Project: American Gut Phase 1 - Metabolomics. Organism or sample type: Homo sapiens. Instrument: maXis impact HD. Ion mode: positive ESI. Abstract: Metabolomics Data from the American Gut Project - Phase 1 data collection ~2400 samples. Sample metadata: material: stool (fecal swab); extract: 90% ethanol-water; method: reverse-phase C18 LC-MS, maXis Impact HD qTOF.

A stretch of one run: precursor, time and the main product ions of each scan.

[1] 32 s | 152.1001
{"Mz": [89.0603,121.0640,128.0170,152.1041,133.0833,146.9741,117.0505,129.0211,90.0625,96.0672], "I": [999,284,101,62,54,45,43,43,41,39]}

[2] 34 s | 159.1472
{"Mz": [159.1481,142.1222,143.1254,106.9892,125.0019,114.9680,131.9725,129.1622,134.9522,143.9447], "I": [999,794,214,144,142,117,86,75,64,55]}

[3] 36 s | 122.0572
{"Mz": [122.0582,90.9462], "I": [999,56]}

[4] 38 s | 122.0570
{"Mz": [122.0570,117.9577,93.0661], "I": [999,53,49]}

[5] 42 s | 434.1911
{"Mz": [434.1873,127.0863,390.1720,148.0206,403.8594,417.1761,400.2354,289.1227,180.1510,290.0269], "I": [999,104,92,85,80,80,78,75,70,70]}

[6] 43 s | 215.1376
{"Mz": [116.0694,215.1342,102.0534,128.1099,117.0725,133.0671,173.0058,100.9914,112.1113,118.9220], "I": [999,643,70,68,58,56,54,48,48,46]}

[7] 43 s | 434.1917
{"Mz": [434.1888,169.0948,323.1577,347.1458,215.0882,392.1725,396.0294,224.0934,368.2295,268.1000], "I": [999,192,183,183,125,104,104,88,82,79]}

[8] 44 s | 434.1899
{"Mz": [434.1881,169.0942,201.0692,392.1736,173.0798,291.1804,418.2119,305.9116,422.0399,127.0873], "I": [999,142,142,111,102,99,81,79,72,70]}

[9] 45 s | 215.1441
{"Mz": [116.0693,157.0070,170.0362,160.0057,199.1544,128.1071,131.9294,187.9933,100.0748,158.1193], "I": [999,112,103,69,65,60,58,56,54,52]}

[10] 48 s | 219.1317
{"Mz": [217.1033,173.1284,132.1011,86.0959,125.0325,183.1020,122.0450,175.0827,133.1053,196.9946], "I": [999,468,265,247,144,139,135,135,126,126]}

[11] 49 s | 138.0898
{"Mz": [138.0913,126.0431,95.0705,113.0357,114.9711,119.0005], "I": [999,690,182,85,78,75]}

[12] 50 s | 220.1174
{"Mz": [220.1147,173.1340,140.0726,90.0557,116.0753,168.0952,116.0317,191.0695,203.1182,209.0666], "I": [999,169,144,129,117,114,102,99,93,93]}

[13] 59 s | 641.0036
{"Mz": [548.3809,302.0103,518.9288,164.0332,514.3824,527.0295,504.9469,213.9923,444.2514,630.8082], "I": [999,948,819,794,794,692,666,563,563,563]}

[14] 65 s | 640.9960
{"Mz": [640.9941,602.0236,248.0271,596.7359,599.2297,554.0228,638.4924,391.0772,481.0963,577.9359], "I": [999,829,744,701,617,595,574,553,531,531]}

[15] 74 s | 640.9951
{"Mz": [640.9889,451.1365,592.1521,312.9175,507.0864,367.8404,613.9219,602.4854,268.9345,492.2603], "I": [999,531,531,484,453,437,406,390,375,375]}

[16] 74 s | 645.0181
{"Mz": [645.0171,641.5041,203.0881,285.9952,481.9775,357.9911,497.9972,642.0014,541.0491,275.0345], "I": [999,340,292,224,197,184,184,177,163,156]}

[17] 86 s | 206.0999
{"Mz": [188.0694,146.0597,144.0789,189.0742,160.0964,143.0699,132.0795,172.9655,118.0655,188.0019], "I": [999,474,231,151,118,95,68,60,57,52]}

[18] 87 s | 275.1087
{"Mz": [275.1078,270.9649,259.0538,259.1059,129.0984,218.0148,203.0245,205.0235,264.8273,149.1346], "I": [999,83,78,76,73,68,60,60,60,55]}

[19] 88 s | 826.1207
{"Mz": [622.0306,205.0959,188.0732,540.0192,621.9688,115.0537,440.4182,622.0991,620.5681,784.1633], "I": [999,224,186,112,99,85,85,77,67,67]}

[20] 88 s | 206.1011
{"Mz": [188.0696,146.0604,189.0719,118.0624,159.0878,144.0802,117.0589,170.0556,143.0660,173.0280], "I": [999,326,299,77,75,64,45,35,32,31]}

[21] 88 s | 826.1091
{"Mz": [622.0316,623.0475,188.0716,623.0191,431.8645,504.1812,228.9674,648.8649,478.5026,750.9788], "I": [999,147,106,96,87,77,75,70,65,63]}

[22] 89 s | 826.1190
{"Mz": [622.0280,205.0972,188.0670,623.0341,644.0092,146.0558,540.0024,143.0805,118.0652,411.9764], "I": [999,186,178,135,64,59,57,56,44,44]}

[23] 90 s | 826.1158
{"Mz": [622.0295,205.0989,623.0297,188.0725,624.0649,622.5029,452.6803,619.8249,632.4566,146.0602], "I": [999,216,137,127,51,38,37,36,35,33]}

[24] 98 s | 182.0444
{"Mz": [164.0341,182.0421,159.9698,141.9590,113.9633,108.0460,138.0583,178.9900,177.9781,125.9617], "I": [999,746,604,293,158,104,82,82,75,73]}

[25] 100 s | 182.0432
{"Mz": [164.0329,182.0433,159.9681,141.9576,97.9679,165.0382,138.0522,124.0521,136.0403,123.0808], "I": [999,715,223,152,100,71,55,52,52,48]}

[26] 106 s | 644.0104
{"Mz": [644.0104,602.0217,641.4937,577.0882,641.0264,336.0098,221.9759,274.9356,283.0688,408.0406], "I": [999,225,108,79,74,67,61,61,56,56]}

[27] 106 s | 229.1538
{"Mz": [116.0679,86.0959,229.1513,185.0789,149.0894,211.0130,159.9655,186.9588,204.9642], "I": [999,559,525,82,65,65,58,56,51]}

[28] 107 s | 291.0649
{"Mz": [289.0867,177.0424,137.0593,275.1122,151.0334,287.9473,124.9914,180.9768,230.9792,209.0746], "I": [999,115,110,101,78,78,69,69,69,57]}

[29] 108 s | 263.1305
{"Mz": [261.1292,263.1344,261.0844,156.0312,170.8619,207.0536], "I": [999,215,23,21,21,21]}

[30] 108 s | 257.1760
{"Mz": [239.1489,89.0595,133.0852,240.1489,177.1093,151.0976,241.1535,134.0862,195.1185,178.1144], "I": [999,232,209,91,35,32,29,27,24,20]}

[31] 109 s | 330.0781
{"Mz": [311.0653,293.0551,330.0788,312.0681,265.0605,249.0658,294.0576,209.0696,196.0384,192.0671], "I": [999,710,223,180,161,139,119,50,50,48]}

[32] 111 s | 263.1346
{"Mz": [261.1307,263.1364,220.9511], "I": [999,304,21]}

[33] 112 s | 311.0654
{"Mz": [311.0641,293.0562,168.0445,209.0719,249.0632,265.0556,148.0972,190.0400,192.0638,223.1071], "I": [999,304,207,150,147,127,120,114,104,100]}

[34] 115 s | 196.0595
{"Mz": [196.0578,178.0513,89.0583,136.0353,193.0021,120.0782,133.0821,194.1236,153.0763,152.0139], "I": [999,447,234,141,98,90,90,85,80,77]}

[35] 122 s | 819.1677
{"Mz": [447.0709,624.1133,385.0694,448.0742,226.0380,208.0274,403.0804,429.0586,270.0257,625.1123], "I": [999,399,311,262,227,220,213,211,178,105]}

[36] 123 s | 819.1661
{"Mz": [447.0698,624.1128,385.0710,226.0382,448.0753,403.0810,208.0269,429.0607,625.1143,270.0272], "I": [999,429,294,224,211,202,196,161,159,138]}

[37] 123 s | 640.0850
{"Mz": [445.0334,383.0294,444.0222,446.0358,401.0447,427.0261,196.0591,463.0414,224.0003,443.0367], "I": [999,357,345,238,134,109,97,80,75,74]}

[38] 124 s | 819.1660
{"Mz": [447.0703,624.1133,385.0722,226.0383,448.0743,429.0613,403.0785,208.0281,270.0286,625.1193], "I": [999,532,298,262,234,232,198,173,151,127]}

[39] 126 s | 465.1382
{"Mz": [465.1415,133.0843,196.0589,305.1531,283.1198,158.0838,294.0392,298.9936,332.1629,299.0608], "I": [999,138,127,116,102,91,91,91,88,85]}

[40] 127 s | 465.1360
{"Mz": [465.1411,268.1227,305.1635,463.1545,240.0411,368.1166,89.0607,263.0993,347.1276,361.1866], "I": [999,102,102,90,87,87,80,80,80,77]}

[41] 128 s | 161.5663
{"Mz": [139.0499,126.0424,148.0554,135.0479,145.0175,137.0081,113.0331,143.0798,114.0685,140.0519], "I": [999,567,293,177,171,98,88,70,68,66]}

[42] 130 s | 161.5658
{"Mz": [139.0494,148.0573,145.0170,135.0493,126.0402,100.0278,137.0149,113.0350,139.9806,158.9732], "I": [999,763,244,209,184,130,127,97,97,97]}

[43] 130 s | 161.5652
{"Mz": [139.0520,126.0440,148.0550,145.0169,126.9372,117.0366,100.9904,135.0482,103.0131,113.0362], "I": [999,488,386,197,185,106,102,102,98,98]}

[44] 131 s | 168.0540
{"Mz": [168.0542,126.0447,139.0520,148.0576,151.0970,146.0406,132.9773,133.0340,113.0345,84.9571], "I": [999,136,127,114,67,66,41,37,36,35]}

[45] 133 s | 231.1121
{"Mz": [158.0948,231.1149,214.0869,168.0801,188.0699,159.1032,215.0848,154.0630,144.0774,157.0859], "I": [999,609,467,285,163,144,72,69,67,64]}

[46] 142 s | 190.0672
{"Mz": [190.0668,161.0642,139.0524,126.0454,145.0204,151.0297,163.0264,133.0352,155.0461,115.0063], "I": [999,217,79,74,53,45,40,35,32,31]}

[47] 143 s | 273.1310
{"Mz": [273.1299,255.1091,143.1190,113.0649,159.1083,96.0105,189.0954,216.9922,84.0806,156.0689], "I": [999,101,78,62,62,60,60,56,54,54]}

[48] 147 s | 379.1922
{"Mz": [379.1939,377.1304,347.1669,377.1835,177.0218,203.1058,144.0421,313.2108,201.1300,340.9952], "I": [999,164,155,148,125,122,108,108,105,105]}

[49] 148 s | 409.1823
{"Mz": [407.1884,409.1833,275.1074], "I": [999,608,24]}

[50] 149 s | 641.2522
{"Mz": [371.2267,133.0852,372.2310,89.0592,271.0287,177.1118,156.0117,373.2340,221.1367,283.1732], "I": [999,220,170,159,113,90,87,31,30,21]}

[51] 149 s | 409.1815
{"Mz": [407.1883,409.1819,349.1824], "I": [999,447,94]}

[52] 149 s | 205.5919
{"Mz": [183.0774,161.0645,139.0534,163.0274,181.0394,126.0452,189.0418,145.0175,137.0088,184.0791], "I": [999,771,269,147,144,121,110,74,57,54]}

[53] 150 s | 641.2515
{"Mz": [371.2272,372.2320,133.0852,89.0594,271.0316,156.0113,177.1122,283.1774,373.2297,221.1349], "I": [999,216,210,185,136,124,75,26,24,20]}

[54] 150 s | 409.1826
{"Mz": [407.1882,349.1828,409.1852], "I": [999,118,111]}

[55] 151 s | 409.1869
{"Mz": [407.1881,349.1822,409.1897], "I": [999,109,67]}

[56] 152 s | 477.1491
{"Mz": [309.0503,477.1479,291.0370,263.0446,310.0540,292.0465,235.0524,311.0569,327.0485,208.0614], "I": [999,739,433,245,153,132,121,92,86,57]}

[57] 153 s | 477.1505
{"Mz": [309.0498,477.1521,291.0384,264.0467,459.2186,320.0982,467.1676,395.2573,219.0509,263.0361], "I": [999,655,417,193,177,139,133,126,123,120]}

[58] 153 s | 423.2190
{"Mz": [423.2198,421.1674,391.1888,421.0981,358.2342,248.0522,144.9879,264.0508,305.1594,324.1888], "I": [999,854,94,91,70,63,59,59,55,55]}

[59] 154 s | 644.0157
{"Mz": [644.0146,641.2386,642.2426,481.2917,513.1402,641.0383,516.0533,481.2577,428.2132,473.9915], "I": [999,302,248,155,150,147,115,101,98,95]}

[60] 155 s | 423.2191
{"Mz": [423.2194,403.0930,421.1005,385.0799,421.1677,235.0475,421.1994,341.0897,358.0954,256.1040], "I": [999,581,415,292,290,159,159,140,123,114]}

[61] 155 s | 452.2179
{"Mz": [452.2187,363.1643,407.1961,349.1801,305.1650,408.1875,328.0201,364.7008,184.0030,295.0646], "I": [999,80,79,58,43,39,37,35,32,32]}

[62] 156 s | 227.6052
{"Mz": [205.0902,183.0781,161.0645,207.0517,139.0510,181.0371,163.0264,145.0167,189.0391,148.0556], "I": [999,594,495,426,282,210,179,107,101,75]}

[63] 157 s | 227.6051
{"Mz": [205.0894,183.0769,161.0630,207.0544,163.0263,139.0506,174.0730,126.0431,145.0166,206.0905], "I": [999,692,553,445,154,144,134,126,101,93]}

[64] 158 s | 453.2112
{"Mz": [451.2142,393.2088,453.2133], "I": [999,118,92]}

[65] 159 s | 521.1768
{"Mz": [309.0501,521.1756,263.0451,291.0382,310.0523,327.0631,207.0548,264.0487,235.0531,292.0362], "I": [999,632,245,224,197,135,107,63,63,54]}

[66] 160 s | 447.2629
{"Mz": [429.2325,103.0392,133.0849,430.2377,89.0582,447.2648,177.1089,191.0898,235.1168,431.2393], "I": [999,245,241,223,192,157,140,97,97,59]}

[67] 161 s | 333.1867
{"Mz": [333.1833,173.1273,201.1220,133.0857,174.1353,175.0921,255.2311,308.9355,203.0289,212.1310], "I": [999,111,100,78,60,47,43,41,37,37]}

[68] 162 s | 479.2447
{"Mz": [459.2793,476.3058,133.0852,89.0595,460.2822,177.1107,477.3087,461.2826,134.0877,221.1381], "I": [999,603,538,486,324,249,167,74,61,54]}

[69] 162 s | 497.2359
{"Mz": [497.2345,495.2404], "I": [999,883]}

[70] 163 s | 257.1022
{"Mz": [257.1025,147.0368,235.0876,138.0312,182.0591,204.0677,249.0414,205.0149,160.0453,160.9901], "I": [999,993,347,315,307,299,231,229,215,133]}

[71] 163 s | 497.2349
{"Mz": [495.2413,497.2354,437.2339], "I": [999,686,34]}

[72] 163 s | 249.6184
{"Mz": [227.1041,207.0530,205.0901,161.0652,233.0693,183.0781,189.0432,145.0166,196.0841,163.0273], "I": [999,521,483,459,414,267,230,176,149,141]}

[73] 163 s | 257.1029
{"Mz": [257.1027,182.0589,147.0378,160.0453,204.0717,249.0425,235.0905,178.9971,181.0589,248.0295], "I": [999,348,345,331,251,113,107,95,88,88]}

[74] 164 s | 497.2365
{"Mz": [495.2409,497.2375,437.2348], "I": [999,141,107]}

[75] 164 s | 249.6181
{"Mz": [227.1035,205.0904,233.0688,161.0642,207.0537,145.0159,189.0407,139.0484,181.0374,225.0650], "I": [999,536,307,257,232,192,158,134,119,108]}

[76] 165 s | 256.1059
{"Mz": [256.1053,196.0866,227.1084,139.0508,161.0654,205.0965,177.0430,89.0602,245.0779,218.0957], "I": [999,80,79,70,58,54,49,44,37,36]}

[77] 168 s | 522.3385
{"Mz": [503.3063,520.3330,89.0596,133.0855,177.1115,504.3103,221.1379,505.3103,522.3398,265.1638], "I": [999,922,449,434,229,221,72,56,44,33]}

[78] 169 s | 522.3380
{"Mz": [503.3061,520.3325,133.0853,89.0595,504.3094,177.1109,221.1374,271.1301,522.3381,505.3125], "I": [999,907,476,402,225,221,68,62,51,47]}

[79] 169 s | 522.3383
{"Mz": [503.3056,520.3323,133.0851,89.0596,504.3091,177.1111,221.1375,522.3386,505.3099,265.1632], "I": [999,944,462,407,236,218,85,52,51,42]}

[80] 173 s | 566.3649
{"Mz": [564.3593,547.3325,133.0854,89.0596,548.3354,177.1111,566.3663,221.1378,549.3377,265.1629], "I": [999,649,298,252,172,138,63,47,41,29]}

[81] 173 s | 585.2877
{"Mz": [585.2885,583.2940], "I": [999,572]}

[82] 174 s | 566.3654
{"Mz": [564.3597,547.3331,133.0853,89.0594,548.3365,177.1114,566.3649,221.1373,549.3381,265.1628], "I": [999,673,270,256,163,126,61,48,45,31]}

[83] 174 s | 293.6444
{"Mz": [271.1299,207.0531,251.0788,277.0934,196.0844,233.0684,249.1162,183.0772,163.0281,189.0439], "I": [999,430,421,324,294,263,252,207,201,197]}

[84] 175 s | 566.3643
{"Mz": [564.3589,547.3331,133.0850,89.0598,548.3354,177.1111,566.3636,221.1371,549.3399,134.0892], "I": [999,686,362,323,162,133,72,40,39,29]}

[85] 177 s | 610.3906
{"Mz": [608.3853,591.3591,133.0852,89.0594,592.3624,177.1113,610.3909,221.1374,593.3651,87.0442], "I": [999,448,226,184,125,98,69,37,32,26]}

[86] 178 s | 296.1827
{"Mz": [89.0594,133.0854,177.1113,155.0978,124.0793,102.0674,80.0547,146.0929,111.0732,221.1358], "I": [999,964,442,257,213,208,170,143,84,57]}

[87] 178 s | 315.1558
{"Mz": [315.1559,293.1421,207.0504,251.0806,189.0438,277.0926,233.0713,271.1289,218.1007,163.0262], "I": [999,96,53,49,41,35,31,31,30,26]}

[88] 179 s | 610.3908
{"Mz": [608.3856,591.3586,133.0853,89.0596,592.3622,177.1108,610.3901,221.1379,593.3623,87.0439], "I": [999,454,275,251,130,108,61,35,27,21]}

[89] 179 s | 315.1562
{"Mz": [315.1569,293.1433,251.0786,89.0594,189.0426,249.1131,277.0919,207.0566,233.0732,163.0279], "I": [999,108,63,50,33,31,31,30,28,25]}

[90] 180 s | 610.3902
{"Mz": [608.3847,591.3589,133.0854,89.0596,592.3616,177.1116,610.3909,221.1384,593.3659,265.1644], "I": [999,450,266,245,114,113,67,37,28,26]}

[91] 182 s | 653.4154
{"Mz": [653.4153,635.3852,133.0852,89.0595,636.3877,177.1113,637.3904,221.1372,87.0434,265.1643], "I": [999,912,549,443,297,228,74,63,41,39]}

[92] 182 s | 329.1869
{"Mz": [89.0592,144.0765,133.0852,166.0894,177.1118,188.1026,210.1169,221.1376,329.1829,283.1714], "I": [999,657,534,302,296,208,112,86,69,68]}

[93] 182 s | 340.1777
{"Mz": [340.1780,338.1696,337.6711,89.0584,338.6720,133.0845,166.0927,207.0500,329.6898,233.0728], "I": [999,47,24,18,16,13,8,6,6,6]}

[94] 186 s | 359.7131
{"Mz": [89.0593,166.0889,133.0852,188.1032,351.2009,144.0769,210.1151,177.1111,351.7034,232.1281], "I": [999,618,595,564,452,415,231,227,192,179]}

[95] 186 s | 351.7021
{"Mz": [89.0598,166.0898,133.0856,144.0768,188.1024,177.1111,210.1170,90.0626,221.1387,232.1311], "I": [999,736,697,620,353,310,186,128,95,84]}

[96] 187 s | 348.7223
{"Mz": [89.0594,133.0848,177.1110,155.0985,221.1376,166.0898,144.0764,188.1018,102.0679,124.0794], "I": [999,897,544,285,266,186,161,152,139,124]}

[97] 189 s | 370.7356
{"Mz": [89.0595,133.0850,177.1116,221.1381,369.1814,155.0988,199.1249,362.2241,166.0901,144.0773], "I": [999,688,490,238,215,195,165,143,136,131]}

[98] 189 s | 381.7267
{"Mz": [89.0597,133.0854,166.0900,373.2143,188.1028,144.0768,210.1158,232.1278,177.1113,221.1368], "I": [999,935,514,500,379,365,325,173,151,142]}

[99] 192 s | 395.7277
{"Mz": [89.0591,133.0851,166.0901,144.0767,188.1022,177.1120,210.1166,221.1389,134.0882,232.1301], "I": [999,649,603,482,415,282,156,141,71,60]}

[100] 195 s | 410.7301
{"Mz": [89.0596,402.2244,133.0834,217.1064,188.1061,210.1198,177.1105,103.0376,239.1215,254.1445], "I": [999,670,617,411,406,398,385,380,277,243]}

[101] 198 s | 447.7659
{"Mz": [89.0594,133.0854,439.2546,177.1117,188.1022,210.1166,439.7569,166.0903,144.0780,232.1307], "I": [999,917,611,405,317,294,288,284,275,250]}

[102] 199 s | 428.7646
{"Mz": [133.0851,89.0596,177.1114,155.0990,124.0805,102.0679,221.1385,199.1235,80.0543,90.0622], "I": [999,850,663,346,285,236,212,147,105,82]}

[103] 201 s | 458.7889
{"Mz": [89.0595,457.2346,133.0850,177.1111,221.1375,188.1024,199.1265,166.0897,144.0783,232.1292], "I": [999,824,745,534,266,239,177,140,120,112]}

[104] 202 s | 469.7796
{"Mz": [133.0858,89.0596,461.2676,210.1156,177.1117,166.0905,188.1031,232.1289,254.1428,144.0766], "I": [999,939,875,565,472,427,346,318,283,278]}

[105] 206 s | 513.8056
{"Mz": [89.0592,133.0853,505.2925,177.1110,513.8039,188.1039,210.1146,505.7928,254.1407,166.0892], "I": [999,821,620,515,510,372,307,279,269,268]}

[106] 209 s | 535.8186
{"Mz": [133.0853,89.0595,527.3065,535.8209,177.1115,527.8068,210.1156,166.0889,188.1013,232.1297], "I": [999,859,849,812,625,448,389,341,316,255]}

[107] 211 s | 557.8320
{"Mz": [549.3192,557.8325,133.0855,89.0594,177.1120,549.8206,547.3448,210.1136,546.8398,221.1376], "I": [999,912,795,741,563,479,289,258,237,216]}

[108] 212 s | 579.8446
{"Mz": [579.8453,133.0855,89.0599,571.3335,177.1108,571.8365,568.8514,166.0897,221.1381,569.3558], "I": [999,723,621,542,496,457,318,226,213,181]}

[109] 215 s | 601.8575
{"Mz": [601.8574,133.0849,89.0587,593.3460,177.1116,593.8453,599.3802,599.8816,591.3707,221.1367], "I": [999,741,480,447,408,309,238,236,205,196]}

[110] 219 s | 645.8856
{"Mz": [645.8854,89.0591,133.0853,634.8935,637.3728,643.4135,643.9102,177.1102,637.8784,635.4033], "I": [999,450,439,320,315,295,293,282,248,125]}

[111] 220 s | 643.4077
{"Mz": [133.0852,643.4095,89.0591,177.1100,221.1376,634.8854,637.3704,188.1029,166.0911,243.1520], "I": [999,579,574,411,308,238,171,164,140,139]}

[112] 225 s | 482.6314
{"Mz": [89.0591,133.0855,177.1124,221.1397,155.1005,144.0764,124.0805,102.0679,80.0549,166.0902], "I": [999,839,517,258,257,235,224,196,178,154]}

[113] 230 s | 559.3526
{"Mz": [215.1272,523.3105,541.3194,216.1299,559.3528,557.3127,259.1514,557.6462,133.0850,524.3160], "I": [999,265,185,165,151,138,133,121,119,107]}

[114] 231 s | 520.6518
{"Mz": [133.0848,89.0590,177.1103,221.1379,155.0981,102.0663,124.0813,80.0553,146.0930,175.0957], "I": [999,784,758,564,394,331,270,221,208,187]}

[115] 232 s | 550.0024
{"Mz": [133.0852,177.1111,89.0594,155.0983,221.1362,124.0814,80.0547,146.0938,87.0428,102.0668], "I": [999,599,549,295,249,226,208,144,143,142]}

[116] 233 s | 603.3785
{"Mz": [215.1268,603.3792,585.3481,303.1790,567.3400,259.1542,216.1294,89.0609,586.3558,133.0864], "I": [999,247,212,197,182,182,92,86,81,79]}

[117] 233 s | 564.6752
{"Mz": [133.0853,177.1112,89.0599,155.0993,199.1237,221.1374,124.0793,265.1623,146.0927,102.0680], "I": [999,761,703,461,309,273,246,173,152,148]}

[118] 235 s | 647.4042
{"Mz": [215.1277,647.4050,89.0596,611.3632,629.3721,303.1786,259.1523,216.1289,133.0867,347.2079], "I": [999,250,207,168,139,125,115,114,100,75]}
